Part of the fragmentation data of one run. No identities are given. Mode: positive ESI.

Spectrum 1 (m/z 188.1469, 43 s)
strong (>30%): 86.0966 128.1074 145.1336 188.1484
medium (5-30%): 146.1365 169.1323 181.9542
weak (<5%): 131.1176

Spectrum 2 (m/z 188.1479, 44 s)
strong (>30%): 86.0966 128.1060 145.1339
medium (5-30%): 146.1350 188.1474
weak (<5%): 129.1136 147.0556 163.9404 169.1301

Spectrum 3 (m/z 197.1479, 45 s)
strong (>30%): 95.0618 112.0854 178.1333
medium (5-30%): 96.0651 96.9927 105.0319 150.9866 179.0204 179.0994 192.9891

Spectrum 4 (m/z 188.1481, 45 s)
strong (>30%): 86.0959 128.1069 145.1342
medium (5-30%): 87.1006 146.1367 169.1332 181.9457 188.1462
weak (<5%): 135.9437 153.9628

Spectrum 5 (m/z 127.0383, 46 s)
strong (>30%): 127.0392
medium (5-30%): 84.9606 109.0264 120.9801
weak (<5%): 94.9942 97.9952 107.0227 112.9665

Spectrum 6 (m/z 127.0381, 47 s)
strong (>30%): 127.0386
medium (5-30%): 84.9594
weak (<5%): 97.0278 102.9682 103.9743 110.0589

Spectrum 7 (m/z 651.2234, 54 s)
strong (>30%): 337.1032 338.1064
medium (5-30%): 283.0319 320.7659 339.1099 469.9493 492.5509 517.0066 609.0416 622.0358

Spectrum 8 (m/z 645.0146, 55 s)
strong (>30%): 130.0700 149.0618 267.1717 327.8072 463.2588 495.0475 560.1693 572.0651 623.9263 645.0165

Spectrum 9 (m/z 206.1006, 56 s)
strong (>30%): 188.0707
medium (5-30%): 118.0640 143.0730 144.0795 146.0602 159.0900 170.0596 189.0712
weak (<5%): 132.0803 147.0647

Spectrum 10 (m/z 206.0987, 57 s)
strong (>30%): 146.0602 188.0714
medium (5-30%): 118.0658 132.0805 143.0716 144.0806 147.0631 159.0912 170.0623 189.0730

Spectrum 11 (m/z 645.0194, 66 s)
strong (>30%): 105.0375 169.0484 239.0232 333.9753 391.4406 399.9193 457.9727 619.9747 633.2496 645.0125

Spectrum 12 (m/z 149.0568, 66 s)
strong (>30%): 149.0603
medium (5-30%): 84.0447 105.0321 135.0571
weak (<5%): 132.0018 145.0159

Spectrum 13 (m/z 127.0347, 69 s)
strong (>30%): 84.9587 109.0287
medium (5-30%): 81.0329 82.0642 83.0508 102.9695 112.9486 116.9733 120.9817 124.0371

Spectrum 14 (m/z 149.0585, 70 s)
strong (>30%): 105.0334 149.0593
medium (5-30%): 88.0137 127.0176 132.0007
weak (<5%): 84.0267 84.0463 95.0480 123.0580 138.0323

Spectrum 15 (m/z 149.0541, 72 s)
strong (>30%): 105.0349
medium (5-30%): 88.9550 103.0535 116.0222 121.0306 124.0089 131.0932 131.9778 132.0068 146.0121

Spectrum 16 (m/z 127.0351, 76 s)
strong (>30%): 84.9592 127.0389
weak (<5%): 84.0455 86.9634 109.0313

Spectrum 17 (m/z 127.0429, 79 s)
strong (>30%): 84.0441 84.9592 102.9712 109.0270
medium (5-30%): 108.0422

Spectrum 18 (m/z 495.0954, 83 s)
strong (>30%): 245.0348 361.0597
medium (5-30%): 156.9489 163.0026 183.0283 227.0247 256.9962 362.0608 427.0804 469.0202

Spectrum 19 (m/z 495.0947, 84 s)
strong (>30%): 245.0362 361.0618
medium (5-30%): 165.0249 185.0158 209.0162 225.0411 227.0152 344.0792 360.9963 362.0615

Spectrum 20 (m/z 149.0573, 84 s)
strong (>30%): 105.0343 149.0593
medium (5-30%): 88.0128 102.0555 106.0416 107.0517 121.0680 126.9558 134.0432 138.0198

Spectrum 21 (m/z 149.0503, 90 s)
strong (>30%): 77.0419 84.0461 105.0318 116.0016 132.1037 146.0632

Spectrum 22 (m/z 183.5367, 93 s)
strong (>30%): 159.9691 162.0287 171.0370
medium (5-30%): 84.9611 113.9621 123.0429 131.9772 141.9571 144.0262 170.9147

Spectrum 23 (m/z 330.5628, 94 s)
strong (>30%): 149.0613
medium (5-30%): 146.1049 155.1513 162.0552 197.0285 201.0093 202.0175 210.0477 282.0294 290.0060

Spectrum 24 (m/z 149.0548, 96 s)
strong (>30%): 84.9582 102.0585 104.0118 105.0343 105.9641 106.0380 132.0067 138.9890
medium (5-30%): 91.0447 145.0081

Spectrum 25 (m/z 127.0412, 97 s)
strong (>30%): 127.0392
medium (5-30%): 84.9600 110.0600

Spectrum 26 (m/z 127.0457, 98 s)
strong (>30%): 84.9607 109.0322

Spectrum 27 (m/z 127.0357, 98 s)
strong (>30%): 127.0394
medium (5-30%): 84.9606 102.9729
weak (<5%): 81.0665 86.0593 108.0415 110.0587 116.0068 120.9790

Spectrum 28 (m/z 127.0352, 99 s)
strong (>30%): 84.9594
medium (5-30%): 97.0270 99.0447 109.0275

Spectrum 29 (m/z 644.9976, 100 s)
strong (>30%): 249.0407 342.9848 404.4939 426.8416 432.0588 457.0356 489.7768 491.4556 566.5615 643.3119

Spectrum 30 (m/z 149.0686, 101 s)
strong (>30%): 105.0332
medium (5-30%): 88.0143 102.9700 112.9929 130.0053 130.0898 131.9746 132.0002 135.0447 138.0331

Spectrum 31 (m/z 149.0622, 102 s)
strong (>30%): 149.0607
medium (5-30%): 105.0333 107.0224 114.0286 132.0082
weak (<5%): 104.0081 130.0109

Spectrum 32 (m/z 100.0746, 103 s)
strong (>30%): 100.0758
medium (5-30%): 82.0642 83.0892 90.9426

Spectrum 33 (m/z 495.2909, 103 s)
strong (>30%): 493.2791
medium (5-30%): 155.1226 169.1358 197.9361 335.9347 344.6523 352.8603 393.1184 421.2002 422.3972

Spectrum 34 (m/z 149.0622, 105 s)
strong (>30%): 149.0594
medium (5-30%): 87.0450 102.9673 105.0342 107.0281
weak (<5%): 95.0528 104.0114 107.0442 132.1017 143.0200

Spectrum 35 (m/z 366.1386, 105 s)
strong (>30%): 287.2993 366.1439
medium (5-30%): 169.0449 205.1262 248.1284 270.9235 314.9290 319.0368 332.1049 347.1942

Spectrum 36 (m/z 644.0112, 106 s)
strong (>30%): 644.0084
medium (5-30%): 204.0589 232.2572 259.0866 316.9261 349.9462 392.8725 503.0130 569.9417 603.9731

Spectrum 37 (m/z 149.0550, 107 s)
strong (>30%): 105.0320 130.0489 132.0005 139.0342
medium (5-30%): 121.0399 122.0203 131.0469 132.0993

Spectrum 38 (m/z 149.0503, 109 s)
strong (>30%): 105.0350 132.1039
medium (5-30%): 131.0851

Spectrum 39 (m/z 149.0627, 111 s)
strong (>30%): 149.0599
medium (5-30%): 84.0447 105.0328 112.9859 132.0035 134.1201
weak (<5%): 84.9623 90.9774 132.0257 147.0889

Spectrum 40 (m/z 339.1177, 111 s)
strong (>30%): 337.1040

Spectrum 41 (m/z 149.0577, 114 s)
strong (>30%): 149.0598
medium (5-30%): 104.0057 105.0353 113.0135
weak (<5%): 117.0574 118.9844 126.0061 129.9891 133.0236 147.0576

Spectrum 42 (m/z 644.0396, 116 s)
strong (>30%): 204.9764 310.9601 389.1301 410.9993 452.4702 452.8358 482.4754 486.2517 515.9515 569.5415

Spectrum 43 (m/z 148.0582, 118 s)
strong (>30%): 102.0917 105.0365 121.0308 130.0031 130.0438 142.0386
medium (5-30%): 118.9430 125.0148

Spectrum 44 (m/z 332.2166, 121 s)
strong (>30%): 149.0588
medium (5-30%): 105.0291 150.0630 173.1311 227.0847 227.9750 248.8972 251.0878 302.0501 305.0122

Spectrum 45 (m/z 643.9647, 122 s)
strong (>30%): 122.0619 378.9710 434.8541 456.0777 496.5292 510.8714 512.8500 517.9626 524.9842 622.0349

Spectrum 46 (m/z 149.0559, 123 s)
strong (>30%): 105.0333
medium (5-30%): 82.9460 97.9918 106.0433 107.0258 128.0177 133.0742

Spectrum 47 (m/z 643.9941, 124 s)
strong (>30%): 270.9454 365.1304 419.0655 430.0694 471.2658 516.9255 524.3837 527.9368 529.7296 551.1151

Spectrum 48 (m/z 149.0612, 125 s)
strong (>30%): 149.0595
medium (5-30%): 84.0444 84.9619 105.0345 131.0008
weak (<5%): 97.0078 102.0475 121.0753 122.0132 127.0115

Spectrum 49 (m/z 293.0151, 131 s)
strong (>30%): 293.0177
medium (5-30%): 129.0991 134.0142 181.8364 200.1184 218.1062 241.0407 251.0300 275.1425 281.0760

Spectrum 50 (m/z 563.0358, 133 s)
strong (>30%): 293.0143
medium (5-30%): 271.0320 294.0145 295.0094 295.1589 309.7845 329.1973 363.0154 445.0402 531.1790

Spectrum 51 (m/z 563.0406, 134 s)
strong (>30%): 293.0118
medium (5-30%): 174.0875 210.9432 228.8650 271.0382 272.0359 294.0238 295.0081 327.7619 446.5099

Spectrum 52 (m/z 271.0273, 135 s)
strong (>30%): 156.0117
medium (5-30%): 92.0489 108.0440 116.0272 157.0126
weak (<5%): 158.0069

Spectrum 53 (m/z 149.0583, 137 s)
strong (>30%): 149.0596
medium (5-30%): 105.0337 106.0439 107.0251 122.0094 127.0014 143.0292
weak (<5%): 103.9994

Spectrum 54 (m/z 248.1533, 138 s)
strong (>30%): 225.0934 229.2035 248.1540
medium (5-30%): 91.0559 112.1103 129.1408 155.1175 156.1237 172.0880 226.0973

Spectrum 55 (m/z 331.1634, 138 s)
strong (>30%): 149.0599 331.1631
medium (5-30%): 105.0339 120.0864 150.0664 186.9229 207.1198 213.1575 243.0645 329.1902

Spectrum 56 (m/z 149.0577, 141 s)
strong (>30%): 105.0346 149.0596
medium (5-30%): 116.9733 121.0653 131.0297 131.9721 138.0129
weak (<5%): 128.0219 132.0075 134.9454

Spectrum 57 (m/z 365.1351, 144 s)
strong (>30%): 365.1318
medium (5-30%): 91.0546 99.1161 113.0608 120.0819 167.0925 168.1146 188.0719 200.0109 215.0399

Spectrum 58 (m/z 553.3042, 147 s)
strong (>30%): 553.3065
medium (5-30%): 171.1465 216.9770 246.7917 263.0841 326.0958 430.9779 437.1555 437.2074 470.0277

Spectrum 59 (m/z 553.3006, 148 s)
strong (>30%): 553.3033
medium (5-30%): 129.1366 171.1493 199.0767 437.1994
weak (<5%): 100.0761 267.0674 268.0709 343.9958 356.1572

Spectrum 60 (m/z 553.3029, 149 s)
strong (>30%): 553.3021
medium (5-30%): 100.0767 267.0648
weak (<5%): 171.1463 225.0676 245.2374 366.1284 437.2081 439.9820 544.2086

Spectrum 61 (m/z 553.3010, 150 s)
strong (>30%): 553.3004
medium (5-30%): 100.0749 129.1386 171.1504 420.1772 437.2118
weak (<5%): 266.0795 440.5295 474.5749 551.2562

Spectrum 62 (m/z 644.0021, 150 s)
strong (>30%): 237.0691 269.1322 327.1445 373.9567 385.2375 433.4879 468.8876 526.1475 541.9985 563.5110

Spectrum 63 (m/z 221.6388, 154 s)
strong (>30%): 107.0498 206.1144
medium (5-30%): 108.0517 207.1181
weak (<5%): 175.8458

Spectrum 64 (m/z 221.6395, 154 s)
strong (>30%): 107.0500 206.1177
medium (5-30%): 108.0525 149.0627

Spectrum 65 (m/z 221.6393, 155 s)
strong (>30%): 107.0496
medium (5-30%): 108.0493 121.0645 206.1165
weak (<5%): 153.1199

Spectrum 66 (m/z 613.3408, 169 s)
strong (>30%): 613.3405
medium (5-30%): 86.0947 185.0883 192.1021 314.0922 336.9895 337.1062 452.5385 472.0574 536.6136

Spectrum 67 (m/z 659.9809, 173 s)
strong (>30%): 657.3704
medium (5-30%): 127.0391 222.9917 259.0938 310.9015 410.8939 411.1543 570.1640 657.5100 658.3669

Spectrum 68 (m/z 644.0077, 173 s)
strong (>30%): 644.0098
medium (5-30%): 187.0847 263.0045 287.1011 354.9890 363.9033 384.0068 392.8595 493.5071 546.4426

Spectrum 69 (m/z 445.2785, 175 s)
strong (>30%): 321.2011 445.2807
medium (5-30%): 146.0290 193.0981 207.1085 311.0598 322.2071 381.7247 415.0190 443.3400

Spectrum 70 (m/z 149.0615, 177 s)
strong (>30%): 149.0592
medium (5-30%): 84.0426 105.0324 105.9533
weak (<5%): 121.9779 130.9669 132.0025

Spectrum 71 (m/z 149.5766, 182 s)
strong (>30%): 105.0320 126.9959
medium (5-30%): 84.9622 98.1001 99.0040 104.9412 106.0380 132.0087

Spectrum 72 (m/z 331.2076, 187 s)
strong (>30%): 149.0601 331.2076
medium (5-30%): 119.0380 125.0579 173.0412 208.0983 210.0594 283.0197 315.1165 329.1901

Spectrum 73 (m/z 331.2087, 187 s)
strong (>30%): 149.0591 331.2089
medium (5-30%): 120.0598 271.9053 329.1885
weak (<5%): 105.0642 161.1294 198.0585 212.9358 297.1732

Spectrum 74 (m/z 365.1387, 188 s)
strong (>30%): 365.1353
medium (5-30%): 154.0474 163.0816 193.0439 217.1222 233.1631 237.9332 301.1075 317.1763 348.6751

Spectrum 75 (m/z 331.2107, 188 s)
strong (>30%): 149.0603 331.2113
medium (5-30%): 263.0630 329.1935
weak (<5%): 131.9740 150.0610 207.1270 257.9711 276.0336 317.9520

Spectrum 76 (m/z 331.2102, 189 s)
strong (>30%): 149.0600 331.2080
medium (5-30%): 329.1947
weak (<5%): 150.0659 315.1194

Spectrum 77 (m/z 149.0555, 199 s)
strong (>30%): 88.0746 105.0148 105.0355 106.9066 128.0176

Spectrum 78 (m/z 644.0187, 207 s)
strong (>30%): 644.0094
medium (5-30%): 222.1273 331.1957 333.0182 369.2013 386.1590 462.8889 467.0176 477.1125 478.9350

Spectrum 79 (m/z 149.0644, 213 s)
strong (>30%): 105.0338 122.0177
medium (5-30%): 78.0365 88.0091 130.0897 139.9815 146.0327

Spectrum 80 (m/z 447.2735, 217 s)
strong (>30%): 447.2736
medium (5-30%): 240.9963 270.0158 277.9153 321.2306 324.0955 417.7455 431.1990 438.2689 445.2313

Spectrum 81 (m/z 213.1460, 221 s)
strong (>30%): 213.1447
medium (5-30%): 83.0849 84.9606 105.0309 128.0722 144.9833 149.0596 149.9395 165.0692 197.1194

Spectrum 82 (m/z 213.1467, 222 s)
strong (>30%): 213.1459
medium (5-30%): 113.0451 118.9222 125.0423 136.9384 137.0567 140.9985 177.0160 194.1427 195.1333

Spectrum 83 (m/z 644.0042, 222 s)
strong (>30%): 644.0134
medium (5-30%): 243.9780 306.1452 327.0162 370.1064 437.8572 442.9230 471.9314 497.9627 517.6791

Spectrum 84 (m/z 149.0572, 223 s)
strong (>30%): 149.0597
medium (5-30%): 94.0263 98.1257 105.0339 132.0031

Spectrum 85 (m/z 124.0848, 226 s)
strong (>30%): 124.0870
medium (5-30%): 84.9573

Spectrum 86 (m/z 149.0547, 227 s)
strong (>30%): 84.0797 87.0253 95.0520 105.0326 110.0765 137.0370
medium (5-30%): 135.0480 139.9818

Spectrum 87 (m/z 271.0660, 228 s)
strong (>30%): 271.0625
medium (5-30%): 81.0699 115.0548 149.1206 183.0208 215.0457 216.0470 218.9483 237.0135 260.8782

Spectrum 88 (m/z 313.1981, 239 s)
strong (>30%): 149.0600
medium (5-30%): 105.0333 150.0592 227.1296 263.0806 270.9673 289.0633 297.1169 309.0814 313.1988

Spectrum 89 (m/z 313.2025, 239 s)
strong (>30%): 149.0594 313.1979
medium (5-30%): 150.0621 215.0233 222.9009 226.9562 242.1689 263.0724 270.1310 292.1090

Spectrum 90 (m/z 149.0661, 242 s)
strong (>30%): 95.0902 105.0328
medium (5-30%): 84.0430 92.8966 116.0027 130.0079 138.0048

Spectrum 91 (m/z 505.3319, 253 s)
strong (>30%): 505.3347
medium (5-30%): 102.0661 179.0033 231.0937 251.1801 283.0709 317.0339 325.1303 377.0359 449.3033

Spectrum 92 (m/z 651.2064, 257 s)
strong (>30%): 337.1052
medium (5-30%): 100.0727 136.9242 175.9940 302.9493 303.1944 338.1086 361.1873 413.2521 570.9491

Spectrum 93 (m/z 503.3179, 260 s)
strong (>30%): 503.3201
medium (5-30%): 87.0985 173.0832 225.9175 271.1398 409.2215 410.2521 468.0292 483.3596 501.3590

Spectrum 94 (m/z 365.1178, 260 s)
strong (>30%): 149.0210 166.0863 172.0955 181.0791 182.0259 203.0496 246.0531 283.1277 336.9828 361.0972

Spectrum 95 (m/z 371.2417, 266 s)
strong (>30%): 371.2444
medium (5-30%): 84.0856 105.0632 147.1146 160.1142 179.0891 213.1126 227.1170 241.0366 355.2657

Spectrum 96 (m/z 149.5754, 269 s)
strong (>30%): 105.0345 123.0093 138.0032
medium (5-30%): 128.0230 132.0408

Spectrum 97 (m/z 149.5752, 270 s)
strong (>30%): 105.0369 107.0856 110.0386 122.0958 128.0185 129.0293 136.0365 137.0264 146.0579

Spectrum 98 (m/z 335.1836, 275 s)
strong (>30%): 335.1819
medium (5-30%): 112.9939 118.0741 159.1041 203.0304 250.9357 254.1436 277.2119 311.0540 318.0956

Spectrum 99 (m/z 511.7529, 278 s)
strong (>30%): 500.2507
medium (5-30%): 210.0969 293.0219 335.0339 425.1024 481.0928 491.7347 500.7490 501.2513 502.7365

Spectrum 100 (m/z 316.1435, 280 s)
strong (>30%): 149.0604
medium (5-30%): 150.0627 151.0636 180.1016 181.1072 187.0544 245.0502 258.0627
weak (<5%): 128.0724 153.0707

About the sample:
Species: Homo sapiens
Acquired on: impact
Study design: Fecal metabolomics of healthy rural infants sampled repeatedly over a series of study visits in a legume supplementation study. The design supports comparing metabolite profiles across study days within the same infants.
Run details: clinical group: healthy; time: day 24; material: feces; method: C18 reverse phase, ESI positive, Maxis Impact HD; extract: ethanol-water (9:1)
Study: Malawi Legume Study
Tags: Stool, metabolomics
